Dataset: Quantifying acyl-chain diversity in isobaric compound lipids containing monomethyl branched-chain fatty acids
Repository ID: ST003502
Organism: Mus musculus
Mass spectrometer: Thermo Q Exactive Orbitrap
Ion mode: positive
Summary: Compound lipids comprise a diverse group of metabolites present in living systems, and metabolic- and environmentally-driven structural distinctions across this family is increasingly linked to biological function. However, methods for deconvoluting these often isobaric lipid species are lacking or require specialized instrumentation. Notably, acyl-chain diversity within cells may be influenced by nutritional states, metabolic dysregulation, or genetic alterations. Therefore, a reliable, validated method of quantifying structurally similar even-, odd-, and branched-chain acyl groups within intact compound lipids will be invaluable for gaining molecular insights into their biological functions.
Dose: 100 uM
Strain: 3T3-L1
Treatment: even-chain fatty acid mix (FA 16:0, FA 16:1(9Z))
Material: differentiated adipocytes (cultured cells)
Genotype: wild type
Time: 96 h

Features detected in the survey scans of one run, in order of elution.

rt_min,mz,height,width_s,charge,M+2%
2.89,562.4087,5.7e5,7,3,-
2.89,492.3633,4.8e5,16,-,-
2.89,936.6650,4.0e5,9,2,-
2.90,228.1955,1.0e6,15,-,-
2.90,885.6308,6.1e5,8,2,-
2.90,421.3167,4.5e5,10,-,-
2.90,695.1554,4.0e5,14,-,-
2.90,528.7208,3.9e5,7,-,-
2.92,376.2587,2.5e6,14,1,-
2.92,652.4731,1.7e6,10,2,-
2.92,393.2851,1.6e6,15,-,-
2.92,601.4391,1.6e6,11,2,-
2.92,783.5624,1.2e6,9,2,-
2.92,732.5226,1.2e6,8,2,-
2.92,456.3521,7.2e5,16,-,-
2.92,812.5836,6.1e5,12,2,-
2.92,259.1242,4.4e5,10,-,-
2.93,616.4628,2.5e6,14,1,-
2.93,681.4942,1.4e6,10,2,-
2.93,630.4592,1.3e6,11,-,-
2.93,761.5491,8.6e5,11,2,-
2.93,550.4052,7.6e5,13,2,-
2.93,521.3840,6.9e5,11,2,-
2.93,354.2843,5.9e5,15,-,-
2.93,863.6172,4.3e5,9,2,-
2.93,394.2288,4.1e5,7,-,-
2.93,294.2422,3.9e5,15,-,-
2.96,463.3636,2.3e6,14,1,-
2.96,398.3105,9.7e5,16,-,-
2.96,279.2158,4.8e5,10,-,-
2.97,710.5152,1.0e6,10,2,-
2.97,659.4812,8.3e5,13,2,-
2.97,630.9621,7.2e5,12,-,-
2.97,579.4262,7.1e5,14,-,-
2.97,415.2108,4.6e5,13,-,-
2.97,608.9488,4.5e5,14,-,-
2.99,436.3416,3.2e6,35,-,-
2.99,274.2736,1.8e6,16,1,-
2.99,674.5063,1.3e6,13,1,-
2.99,296.2579,1.0e6,22,1,-
2.99,460.2686,5.6e5,14,-,-
2.99,499.3708,4.5e5,17,-,-
2.99,514.3948,4.2e5,16,-,-
2.99,790.5894,3.8e5,21,-,-
3.00,654.4207,8.3e5,17,1,-
3.00,412.3263,5.7e5,16,-,-
3.00,806.5653,5.0e5,10,-,-
3.00,528.3903,4.3e5,17,-,-
3.00,740.0378,4.0e5,14,-,-
3.02,850.7848,5.7e5,10,-,-
3.02,848.7692,5.5e5,6,-,-
3.02,822.7536,4.5e5,6,-,-
3.02,733.5507,4.2e5,12,-,-
3.03,288.2891,1.9e6,16,1,-
3.03,437.3451,8.7e5,29,-,-
3.03,378.3208,6.4e5,14,-,-
3.03,339.1536,4.9e5,16,-,-
3.03,557.4131,3.9e5,17,2,-
3.05,334.2946,9.6e5,13,1,-
3.05,608.4471,5.8e5,15,-,-
3.05,739.5375,4.4e5,14,-,-
3.05,688.5015,4.4e5,15,2,-
3.10,732.5493,9.6e5,14,-,-
3.10,359.3262,5.6e5,18,1,-
3.10,290.2684,5.1e5,13,1,-
3.10,230.2476,4.7e5,17,-,-
3.12,361.3419,8.1e5,19,1,-
3.12,316.2842,6.3e5,21,1,-
3.15,338.2661,8.5e5,18,1,-
3.18,624.4106,5.4e5,24,-,-
3.19,298.2736,9.4e5,21,-,-
3.19,452.3214,4.8e5,32,-,-
3.19,336.2504,4.1e5,28,-,-
3.27,333.3341,1.1e6,23,-,-
3.31,279.0932,1.3e6,1,-,-
3.79,280.2632,1.0e6,42,-,-
3.83,267.1716,1.6e6,25,1,-
4.45,516.3057,4.0e5,37,-,-
4.46,495.3269,2.2e6,38,1,-
4.76,452.2769,4.0e5,41,1,-
4.89,544.3396,9.3e5,44,-,-
5.01,330.3362,3.2e6,51,1,2
5.09,520.3396,7.6e5,43,-,-
5.13,298.2737,2.2e6,36,1,-
5.13,343.3313,2.1e6,36,-,-
5.13,280.2632,2.1e6,37,1,2
5.16,320.2556,5.9e5,37,1,-
5.16,344.3348,4.5e5,36,-,-
5.22,502.2925,3.9e5,43,-,-
5.54,508.3395,1.4e6,43,1,-
5.63,530.2875,4.4e5,49,-,-
6.13,283.2240,2.6e6,33,1,1
6.13,413.2657,8.4e5,46,-,-
6.17,413.1818,4.7e5,36,1,-
6.17,345.1943,1.7e6,35,1,2
6.18,551.4450,4.8e5,28,-,-
6.65,346.3309,1.0e6,42,1,3
7.17,361.3652,3.9e5,48,1,-
7.20,522.3551,3.3e6,50,1,-
7.20,732.5527,2.6e6,1,-,-
